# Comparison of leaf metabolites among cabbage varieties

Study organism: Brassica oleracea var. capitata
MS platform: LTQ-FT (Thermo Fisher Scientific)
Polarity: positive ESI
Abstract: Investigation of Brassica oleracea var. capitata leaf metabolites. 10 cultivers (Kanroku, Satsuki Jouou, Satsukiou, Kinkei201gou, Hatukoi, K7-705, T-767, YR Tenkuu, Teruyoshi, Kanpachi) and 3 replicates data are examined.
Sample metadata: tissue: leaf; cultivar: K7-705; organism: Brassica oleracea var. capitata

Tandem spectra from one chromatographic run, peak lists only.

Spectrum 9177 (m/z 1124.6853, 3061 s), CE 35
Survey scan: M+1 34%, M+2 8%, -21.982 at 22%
Trace, ≤ 5 %: 1096.768	1095.646	1038.669	1037.677
Minor, 5–25 %: 1106.643	1105.659	995.633	994.597
Dominant, > 60 %: 1066.607	1065.651

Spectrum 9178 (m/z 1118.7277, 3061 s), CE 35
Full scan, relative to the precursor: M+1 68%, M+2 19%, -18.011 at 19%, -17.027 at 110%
Minor, 5–25 %: 1101.504	1074.838	958.479	946.851	877.254	875.507	819.859	763.326	725.869	722.591	711.417	666.707	653.984	599.574
Major, 25–60 %: 1092.038	1091.431	1089.803	1011.708	1008.282
Dominant, > 60 %: 1075.771	1008.958	962.587

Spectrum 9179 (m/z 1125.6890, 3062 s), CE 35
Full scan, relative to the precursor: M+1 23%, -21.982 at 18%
Trace, ≤ 5 %: 1096.585	1038.751	996.590
Minor, 5–25 %: 1107.644	1106.606	995.632
Dominant, > 60 %: 1067.618	1066.624

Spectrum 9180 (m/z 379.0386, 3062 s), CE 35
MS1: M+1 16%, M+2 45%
Major, 25–60 %: 310.157
Dominant, > 60 %: 311.019

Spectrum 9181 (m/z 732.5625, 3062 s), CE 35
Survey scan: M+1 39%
Trace, ≤ 5 %: 715.243	455.402
Minor, 5–25 %: 714.460	704.256	653.381	622.357	620.568	619.934	612.281	593.140	552.472	520.211	454.300	453.436
Major, 25–60 %: 575.546
Dominant, > 60 %: 570.295

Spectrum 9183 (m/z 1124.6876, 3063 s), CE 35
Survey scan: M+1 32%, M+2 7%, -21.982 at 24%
Trace, ≤ 5 %: 1096.650	1095.661	1038.614	1037.625
Minor, 5–25 %: 1106.589	1105.616	995.599	994.568
Dominant, > 60 %: 1066.616	1065.643

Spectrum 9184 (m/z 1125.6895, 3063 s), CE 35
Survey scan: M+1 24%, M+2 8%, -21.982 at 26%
Trace, ≤ 5 %: 1097.784	1039.633
Minor, 5–25 %: 1106.813	1066.125	996.688	995.801
Major, 25–60 %: 1107.703
Dominant, > 60 %: 1067.683	1066.862

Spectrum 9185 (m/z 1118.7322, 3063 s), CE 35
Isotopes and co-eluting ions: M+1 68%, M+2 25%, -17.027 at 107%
Minor, 5–25 %: 1090.715	964.504	961.832	919.426	914.332	894.569	877.506	862.632	779.284	747.727	723.646	706.060	623.593	602.248	588.281	512.593	485.540
Major, 25–60 %: 1089.760	1060.854	1008.615	962.751
Dominant, > 60 %: 1091.617

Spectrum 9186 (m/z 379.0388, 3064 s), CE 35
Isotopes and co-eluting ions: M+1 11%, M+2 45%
Major, 25–60 %: 309.945
Dominant, > 60 %: 310.962

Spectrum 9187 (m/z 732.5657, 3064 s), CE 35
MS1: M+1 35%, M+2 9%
Trace, ≤ 5 %: 715.353	704.671	646.564	598.607	538.838	453.156	325.374
Minor, 5–25 %: 714.447	653.023	622.303	619.589	612.328	589.676	575.360	552.482	520.292	454.271
Major, 25–60 %: 620.532
Dominant, > 60 %: 570.378

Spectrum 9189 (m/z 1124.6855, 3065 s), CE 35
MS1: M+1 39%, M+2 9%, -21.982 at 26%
Trace, ≤ 5 %: 1096.619	1038.703	994.571
Minor, 5–25 %: 1106.649	1105.642	995.700
Major, 25–60 %: 1065.633
Dominant, > 60 %: 1066.632

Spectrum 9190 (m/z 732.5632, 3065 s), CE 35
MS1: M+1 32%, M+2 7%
Trace, ≤ 5 %: 611.562	520.399	454.227	453.458
Minor, 5–25 %: 714.433	622.309	612.508	593.313	589.540	575.600	552.257
Major, 25–60 %: 620.430
Dominant, > 60 %: 570.353

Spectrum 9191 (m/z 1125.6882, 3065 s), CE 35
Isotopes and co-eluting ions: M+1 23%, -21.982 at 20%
Trace, ≤ 5 %: 1097.612	1039.638	995.626
Minor, 5–25 %: 1106.650	996.645
Major, 25–60 %: 1107.655
Dominant, > 60 %: 1067.576	1066.592

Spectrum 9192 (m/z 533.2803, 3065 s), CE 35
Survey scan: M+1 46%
Trace, ≤ 5 %: 419.167	406.236	370.280
Minor, 5–25 %: 490.236	489.217	478.404	477.291	475.294	461.253	449.267	448.233	405.193	369.247
Major, 25–60 %: 447.239	434.205
Dominant, > 60 %: 433.214

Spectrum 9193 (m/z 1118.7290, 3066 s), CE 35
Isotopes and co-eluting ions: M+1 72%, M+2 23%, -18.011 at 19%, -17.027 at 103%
Minor, 5–25 %: 1076.000	1033.756	1018.594	906.469	833.596	828.138	799.497	775.273	739.409	735.889	722.592	668.533	654.613	651.560
Major, 25–60 %: 1090.414	1089.684	1075.273	1008.388	962.640	961.642	877.310
Dominant, > 60 %: 1091.466

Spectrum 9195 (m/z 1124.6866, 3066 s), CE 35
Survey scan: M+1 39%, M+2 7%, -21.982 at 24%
Trace, ≤ 5 %: 1096.617	1095.630	1038.744
Minor, 5–25 %: 1105.649	995.604	994.619
Major, 25–60 %: 1106.600
Dominant, > 60 %: 1066.636	1065.700

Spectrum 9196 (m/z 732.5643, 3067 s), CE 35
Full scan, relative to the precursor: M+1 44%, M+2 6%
Trace, ≤ 5 %: 704.356	598.078	593.254	589.452	450.424
Minor, 5–25 %: 715.015	714.193	653.276	622.387	612.188	552.338	453.292
Major, 25–60 %: 620.453	575.401
Dominant, > 60 %: 570.379

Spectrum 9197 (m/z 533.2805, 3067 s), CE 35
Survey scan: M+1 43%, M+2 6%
Trace, ≤ 5 %: 490.395	476.568	449.274	419.138	406.254	370.247
Minor, 5–25 %: 489.296	478.314	477.244	475.271	461.256	448.213	405.185	369.224
Major, 25–60 %: 447.240	434.174
Dominant, > 60 %: 433.198

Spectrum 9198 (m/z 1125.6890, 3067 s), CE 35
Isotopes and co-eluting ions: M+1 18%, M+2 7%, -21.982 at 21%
Trace, ≤ 5 %: 1039.635
Minor, 5–25 %: 1106.690	1097.778	1066.037	996.601	995.593
Major, 25–60 %: 1107.684
Dominant, > 60 %: 1067.671	1066.821

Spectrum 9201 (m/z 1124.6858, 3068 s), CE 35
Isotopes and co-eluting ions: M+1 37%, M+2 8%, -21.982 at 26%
Trace, ≤ 5 %: 1096.671	1095.616	1038.674
Minor, 5–25 %: 1106.761	1105.782	995.556	994.543
Dominant, > 60 %: 1066.652	1065.705

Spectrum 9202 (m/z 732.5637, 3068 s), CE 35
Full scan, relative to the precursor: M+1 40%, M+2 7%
Trace, ≤ 5 %: 593.247
Minor, 5–25 %: 714.924	704.336	622.377	620.474	612.338	575.434	552.429
Dominant, > 60 %: 570.352

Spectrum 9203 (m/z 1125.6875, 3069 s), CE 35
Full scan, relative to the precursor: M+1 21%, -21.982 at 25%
Trace, ≤ 5 %: 1097.654	1039.663	995.564
Minor, 5–25 %: 1106.655	996.624
Major, 25–60 %: 1107.641	1066.564
Dominant, > 60 %: 1067.643

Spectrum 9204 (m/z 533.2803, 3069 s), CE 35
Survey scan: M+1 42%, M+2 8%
Trace, ≤ 5 %: 490.291	419.288	406.269
Minor, 5–25 %: 489.291	478.261	477.147	475.217	461.237	448.256	405.108	369.212
Major, 25–60 %: 447.294	434.144
Dominant, > 60 %: 433.131

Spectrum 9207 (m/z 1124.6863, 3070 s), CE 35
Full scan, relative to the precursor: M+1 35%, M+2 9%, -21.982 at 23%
Trace, ≤ 5 %: 1096.599	1038.615	994.586
Minor, 5–25 %: 1105.666	995.563
Major, 25–60 %: 1106.632	1065.766
Dominant, > 60 %: 1066.616

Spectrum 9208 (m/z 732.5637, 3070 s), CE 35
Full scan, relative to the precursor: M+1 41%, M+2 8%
Trace, ≤ 5 %: 704.188	622.309	612.357	589.699
Minor, 5–25 %: 714.437	620.418	575.489	552.594
Dominant, > 60 %: 570.406

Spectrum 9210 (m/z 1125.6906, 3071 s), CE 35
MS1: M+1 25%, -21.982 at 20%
Trace, ≤ 5 %: 1096.663	1039.639	1038.566
Minor, 5–25 %: 1107.654	1106.664	996.700	995.632
Dominant, > 60 %: 1067.636	1066.596

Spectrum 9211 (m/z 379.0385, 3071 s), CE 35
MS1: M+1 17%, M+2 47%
Major, 25–60 %: 309.996
Dominant, > 60 %: 310.996

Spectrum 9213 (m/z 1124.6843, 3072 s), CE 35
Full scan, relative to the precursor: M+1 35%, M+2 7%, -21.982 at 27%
Trace, ≤ 5 %: 1096.734	1038.642	1037.715
Minor, 5–25 %: 1105.711	995.610	994.568
Major, 25–60 %: 1106.629
Dominant, > 60 %: 1066.626	1065.623

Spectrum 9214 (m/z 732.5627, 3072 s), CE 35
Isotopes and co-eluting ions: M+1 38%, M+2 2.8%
Trace, ≤ 5 %: 714.453	622.291	593.476
Minor, 5–25 %: 620.450	575.436	552.480
Dominant, > 60 %: 570.440

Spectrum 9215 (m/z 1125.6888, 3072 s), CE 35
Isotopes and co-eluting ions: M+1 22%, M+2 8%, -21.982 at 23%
Trace, ≤ 5 %: 1097.742	1096.636	1038.693
Minor, 5–25 %: 1107.664	1065.992	996.600	995.662
Major, 25–60 %: 1106.656
Dominant, > 60 %: 1067.631	1066.669

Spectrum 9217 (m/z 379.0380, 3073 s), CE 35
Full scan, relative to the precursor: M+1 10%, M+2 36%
Major, 25–60 %: 310.032
Dominant, > 60 %: 310.977

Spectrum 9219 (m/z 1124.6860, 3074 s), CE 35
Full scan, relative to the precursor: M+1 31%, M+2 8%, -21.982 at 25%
Trace, ≤ 5 %: 1096.638	1038.617	994.537
Minor, 5–25 %: 1105.708	995.652
Major, 25–60 %: 1106.660	1065.712
Dominant, > 60 %: 1066.636

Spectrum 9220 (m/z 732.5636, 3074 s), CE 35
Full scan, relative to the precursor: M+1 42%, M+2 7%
Trace, ≤ 5 %: 704.243	622.241	612.074
Minor, 5–25 %: 620.371	575.538	552.444
Dominant, > 60 %: 570.324

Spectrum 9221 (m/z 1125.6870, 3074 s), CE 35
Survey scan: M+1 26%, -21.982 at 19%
Trace, ≤ 5 %: 1097.801	1039.621	995.622
Minor, 5–25 %: 1106.694	1065.983	996.581
Major, 25–60 %: 1107.693	1066.650
Dominant, > 60 %: 1067.592

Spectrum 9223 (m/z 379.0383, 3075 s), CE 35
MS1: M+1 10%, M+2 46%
Major, 25–60 %: 310.029
Dominant, > 60 %: 310.971

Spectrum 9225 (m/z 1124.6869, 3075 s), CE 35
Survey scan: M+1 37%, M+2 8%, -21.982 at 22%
Trace, ≤ 5 %: 1096.604	1095.611	1038.655
Minor, 5–25 %: 1106.614	1105.629	995.645	994.442
Dominant, > 60 %: 1066.614	1065.632

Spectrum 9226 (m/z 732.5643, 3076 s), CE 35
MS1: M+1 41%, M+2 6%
Trace, ≤ 5 %: 589.544
Minor, 5–25 %: 620.501	612.381	575.502	552.285
Dominant, > 60 %: 570.417

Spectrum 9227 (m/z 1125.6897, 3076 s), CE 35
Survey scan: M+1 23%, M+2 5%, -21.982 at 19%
Trace, ≤ 5 %: 1097.727	1065.965	1039.682
Minor, 5–25 %: 1106.542	996.604
Major, 25–60 %: 1107.628	1066.771
Dominant, > 60 %: 1067.632

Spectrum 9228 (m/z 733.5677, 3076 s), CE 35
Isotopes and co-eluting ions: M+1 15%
Trace, ≤ 5 %: 715.748	653.537	594.568	553.327
Minor, 5–25 %: 622.366	620.018	612.233	599.404	576.337	570.402
Major, 25–60 %: 571.398
Dominant, > 60 %: 621.415

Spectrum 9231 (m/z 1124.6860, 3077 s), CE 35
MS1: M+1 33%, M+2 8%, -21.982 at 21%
Trace, ≤ 5 %: 1096.731	1095.667	1038.684
Minor, 5–25 %: 1105.660	995.602	994.646
Major, 25–60 %: 1106.626
Dominant, > 60 %: 1066.613	1065.642

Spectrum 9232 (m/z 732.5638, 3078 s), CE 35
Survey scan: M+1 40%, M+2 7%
Trace, ≤ 5 %: 714.448	622.155	612.211
Minor, 5–25 %: 620.472	575.500	552.379
Dominant, > 60 %: 570.326

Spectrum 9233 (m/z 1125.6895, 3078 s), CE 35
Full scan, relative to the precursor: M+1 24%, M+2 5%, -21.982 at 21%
Trace, ≤ 5 %: 1097.637	1096.668	1039.598	1038.659
Minor, 5–25 %: 1106.565	1065.989	996.707	995.599
Major, 25–60 %: 1107.627
Dominant, > 60 %: 1067.601	1066.643

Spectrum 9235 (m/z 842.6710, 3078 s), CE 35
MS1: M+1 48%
Minor, 5–25 %: 824.372	662.567
Dominant, > 60 %: 680.454

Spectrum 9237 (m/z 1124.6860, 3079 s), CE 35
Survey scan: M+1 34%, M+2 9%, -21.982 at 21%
Trace, ≤ 5 %: 1096.626	1038.673	994.611
Minor, 5–25 %: 1105.650	995.607
Major, 25–60 %: 1106.609	1065.622
Dominant, > 60 %: 1066.638

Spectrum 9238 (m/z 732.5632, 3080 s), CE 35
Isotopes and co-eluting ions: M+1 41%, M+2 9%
Minor, 5–25 %: 622.304	575.588	552.571
Major, 25–60 %: 620.435
Dominant, > 60 %: 570.427

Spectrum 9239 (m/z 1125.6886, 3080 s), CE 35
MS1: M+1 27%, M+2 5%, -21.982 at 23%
Trace, ≤ 5 %: 1097.694	1039.606
Minor, 5–25 %: 1106.647	1065.963	996.653	995.635
Major, 25–60 %: 1107.643
Dominant, > 60 %: 1067.682	1066.828

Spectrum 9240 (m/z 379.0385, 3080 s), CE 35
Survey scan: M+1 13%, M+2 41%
Major, 25–60 %: 310.014
Dominant, > 60 %: 311.000

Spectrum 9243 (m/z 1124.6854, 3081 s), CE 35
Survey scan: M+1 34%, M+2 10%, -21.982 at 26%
Trace, ≤ 5 %: 1096.675	1038.610	994.716
Minor, 5–25 %: 1106.576	1105.655	995.612
Major, 25–60 %: 1065.657
Dominant, > 60 %: 1066.613

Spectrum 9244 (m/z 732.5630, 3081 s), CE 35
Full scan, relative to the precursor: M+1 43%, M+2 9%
Trace, ≤ 5 %: 714.601	622.213	612.507
Minor, 5–25 %: 620.641	619.984	575.520	552.378
Dominant, > 60 %: 570.391

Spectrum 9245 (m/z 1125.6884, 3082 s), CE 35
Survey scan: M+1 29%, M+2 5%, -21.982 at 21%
Trace, ≤ 5 %: 1097.685
Minor, 5–25 %: 1107.681	1106.583	996.612
Major, 25–60 %: 1066.595
Dominant, > 60 %: 1067.622

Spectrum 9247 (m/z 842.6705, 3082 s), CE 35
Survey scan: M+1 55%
Minor, 5–25 %: 662.594	599.450
Dominant, > 60 %: 680.431

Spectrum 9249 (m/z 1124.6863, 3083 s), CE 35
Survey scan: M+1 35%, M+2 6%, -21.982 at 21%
Trace, ≤ 5 %: 1096.633	1095.594	1038.650	1037.706
Minor, 5–25 %: 1105.642	995.657	994.551
Major, 25–60 %: 1106.616
Dominant, > 60 %: 1066.603	1065.624

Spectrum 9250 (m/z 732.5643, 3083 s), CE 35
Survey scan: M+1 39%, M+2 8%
Trace, ≤ 5 %: 612.369	597.826
Minor, 5–25 %: 714.578	594.194	589.545	575.423	552.509
Major, 25–60 %: 620.497
Dominant, > 60 %: 570.341

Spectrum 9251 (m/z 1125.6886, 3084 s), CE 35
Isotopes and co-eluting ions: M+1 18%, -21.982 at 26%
Trace, ≤ 5 %: 1097.675	1039.643	1038.548
Minor, 5–25 %: 1107.679	1106.646	996.719	995.621
Dominant, > 60 %: 1067.585	1066.553

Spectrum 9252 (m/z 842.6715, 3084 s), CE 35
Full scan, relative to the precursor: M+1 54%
Minor, 5–25 %: 824.623	662.622
Dominant, > 60 %: 680.488

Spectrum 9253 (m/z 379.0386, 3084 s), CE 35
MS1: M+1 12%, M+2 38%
Major, 25–60 %: 310.138
Dominant, > 60 %: 311.012

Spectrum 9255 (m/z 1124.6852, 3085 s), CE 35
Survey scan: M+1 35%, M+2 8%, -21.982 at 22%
Trace, ≤ 5 %: 1096.630	994.535
Minor, 5–25 %: 1106.620	1105.663	995.595
Major, 25–60 %: 1065.666
Dominant, > 60 %: 1066.599

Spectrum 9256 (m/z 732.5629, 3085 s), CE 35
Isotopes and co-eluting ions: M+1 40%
Trace, ≤ 5 %: 574.721
Minor, 5–25 %: 715.255	653.495	620.380	589.472	575.545	552.302
Dominant, > 60 %: 570.346

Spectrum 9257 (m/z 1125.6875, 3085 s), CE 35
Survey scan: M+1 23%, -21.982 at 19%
Trace, ≤ 5 %: 1097.665	1039.655
Minor, 5–25 %: 1106.673	996.606	995.745
Major, 25–60 %: 1107.602
Dominant, > 60 %: 1067.594	1066.558

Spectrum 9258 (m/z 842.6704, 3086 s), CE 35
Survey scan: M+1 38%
Trace, ≤ 5 %: 824.234	599.397
Minor, 5–25 %: 662.504
Dominant, > 60 %: 680.432
